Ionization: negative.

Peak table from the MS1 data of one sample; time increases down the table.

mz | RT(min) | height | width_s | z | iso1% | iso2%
554.060 | 5.25 | 1.5e1 | 5 | - | - | -
416.101 | 5.26 | 1.4e1 | 4 | - | - | -
132.873 | 5.26 | 4.1e0 | 5 | - | - | -
482.086 | 5.27 | 1.3e1 | 3 | - | - | -
599.073 | 5.27 | 1.2e1 | 3 | - | - | -
190.928 | 5.27 | 8.1e0 | 8 | - | - | -
556.083 | 5.28 | 5.0e0 | 3 | - | - | -
561.022 | 5.29 | 3.2e1 | 5 | - | - | -
414.102 | 5.29 | 1.2e1 | 4 | - | - | -
577.002 | 5.30 | 3.1e1 | 5 | - | - | -
535.148 | 5.31 | 7.9e0 | 4 | - | - | -
781.290 | 5.32 | 2.2e1 | 4 | - | - | -
797.299 | 5.32 | 1.8e1 | 4 | - | - | -
678.132 | 5.33 | 3.1e1 | 3 | - | - | -
415.197 | 5.33 | 1.2e1 | 2 | - | - | -
762.265 | 5.33 | 1.1e1 | 5 | - | - | -
118.938 | 5.33 | 4.1e0 | 4 | - | - | -
401.112 | 5.34 | 1.4e1 | 2 | - | - | -
178.978 | 5.34 | 1.1e1 | 3 | - | - | -
537.324 | 5.34 | 1.1e1 | 6 | - | - | -
701.116 | 5.34 | 3.0e0 | 3 | - | - | -
235.098 | 5.34 | 3.3e1 | 4 | - | - | -
759.251 | 5.35 | 2.4e1 | 4 | - | - | -
125.869 | 5.37 | 8.1e0 | 3 | - | - | -
112.987 | 5.38 | 6.9e0 | 4 | - | - | -
133.012 | 5.39 | 1.5e1 | 7 | - | - | -
183.013 | 5.39 | 1.4e1 | 9 | - | - | -
823.333 | 5.39 | 1.1e1 | 4 | - | - | -
100.929 | 5.39 | 7.1e0 | 5 | - | - | -
113.026 | 5.39 | 3.0e0 | 6 | - | - | -
427.109 | 5.40 | 1.5e1 | 4 | - | - | -
799.211 | 5.40 | 8.1e0 | 4 | - | - | -
270.855 | 5.40 | 6.1e0 | 3 | - | - | -
115.920 | 5.42 | 2.1e1 | 12 | - | - | -
895.325 | 5.43 | 7.1e0 | 4 | - | - | -
535.307 | 5.44 | 2.8e1 | 7 | - | - | -
179.108 | 5.44 | 2.2e1 | 5 | - | - | -
174.880 | 5.45 | 9.1e0 | 6 | - | - | -
561.999 | 5.45 | 6.1e0 | 4 | - | - | -
593.185 | 5.45 | 1.6e1 | 3 | - | - | -
681.375 | 5.46 | 1.9e1 | 4 | - | - | -
579.340 | 5.46 | 6.4e0 | 4 | - | - | -
218.868 | 5.46 | 6.1e0 | 3 | - | - | -
681.363 | 5.47 | 1.9e1 | 3 | - | - | -
263.871 | 5.48 | 1.0e1 | 4 | - | - | -
731.048 | 5.49 | 7.1e0 | 3 | - | - | -
118.937 | 5.49 | 7.1e0 | 3 | - | - | -
135.899 | 5.49 | 4.1e0 | 4 | - | - | -
577.309 | 5.51 | 5.1e0 | 2 | - | - | -
221.119 | 5.51 | 4.1e0 | 4 | - | - | -
103.921 | 5.54 | 1.4e1 | 9 | - | - | -
173.871 | 5.55 | 5.1e0 | 3 | - | - | -
223.061 | 5.58 | 1.1e1 | 4 | - | - | -
125.930 | 5.58 | 6.1e0 | 5 | - | - | -
517.310 | 5.58 | 6.1e0 | 7 | - | - | -
118.992 | 5.59 | 9.1e0 | 14 | - | - | -
117.928 | 5.60 | 1.3e1 | 18 | - | - | -
519.311 | 5.61 | 1.4e1 | 5 | - | - | -
955.331 | 5.61 | 7.1e0 | 4 | - | - | -
190.932 | 5.61 | 7.1e0 | 4 | - | - | -
127.865 | 5.61 | 7.1e0 | 5 | - | - | -
125.911 | 5.61 | 5.4e0 | 6 | - | - | -
165.910 | 5.61 | 5.1e0 | 3 | - | - | -
745.271 | 5.62 | 1.1e1 | 3 | - | - | -
115.921 | 5.63 | 2.0e1 | 5 | - | - | -
206.974 | 5.64 | 1.6e1 | 5 | - | - | -
134.987 | 5.64 | 1.3e1 | 14 | - | - | -
178.982 | 5.64 | 1.2e1 | 7 | - | - | -
104.929 | 5.64 | 4.1e0 | 7 | - | - | -
102.949 | 5.65 | 2.7e1 | 8 | - | - | -
100.930 | 5.65 | 8.1e0 | 10 | - | - | -
226.110 | 5.65 | 5.0e0 | 5 | - | - | -
387.163 | 5.66 | 2.3e1 | 4 | - | - | -
745.256 | 5.66 | 1.6e1 | 6 | - | - | -
180.903 | 5.66 | 4.1e0 | 3 | - | - | -
181.123 | 5.67 | 1.6e1 | 3 | - | - | -
218.871 | 5.67 | 1.0e1 | 3 | - | - | -
151.918 | 5.68 | 3.0e0 | 3 | - | - | -
690.090 | 5.69 | 3.0e0 | 4 | - | - | -
544.159 | 5.70 | 1.2e1 | 4 | - | - | -
145.931 | 5.70 | 1.1e1 | 4 | - | - | -
183.018 | 5.71 | 1.2e1 | 7 | - | - | -
117.928 | 5.71 | 9.1e0 | 5 | - | - | -
588.158 | 5.71 | 7.7e0 | 2 | - | - | -
521.325 | 5.72 | 2.7e1 | 6 | - | - | -
621.329 | 5.72 | 5.8e0 | 3 | - | - | -
510.103 | 5.74 | 1.8e1 | 3 | - | - | -
101.945 | 5.74 | 8.1e0 | 3 | - | - | -
101.933 | 5.75 | 7.1e0 | 5 | - | - | -
462.092 | 5.75 | 5.8e0 | 4 | - | - | -
708.138 | 5.77 | 9.1e0 | 6 | - | - | -
217.854 | 5.78 | 5.4e0 | 5 | - | - | -
663.283 | 5.78 | 5.1e0 | 3 | - | - | -
796.288 | 5.78 | 6.1e0 | 5 | - | - | -
761.320 | 5.78 | 4.1e0 | 3 | - | - | -
807.309 | 5.79 | 3.0e1 | 4 | 1 | 53 | -
104.923 | 5.79 | 3.0e0 | 4 | - | - | -
147.891 | 5.80 | 3.0e0 | 6 | - | - | -
427.163 | 5.81 | 1.1e1 | 4 | - | - | -
225.122 | 5.82 | 3.0e0 | 4 | - | - | -
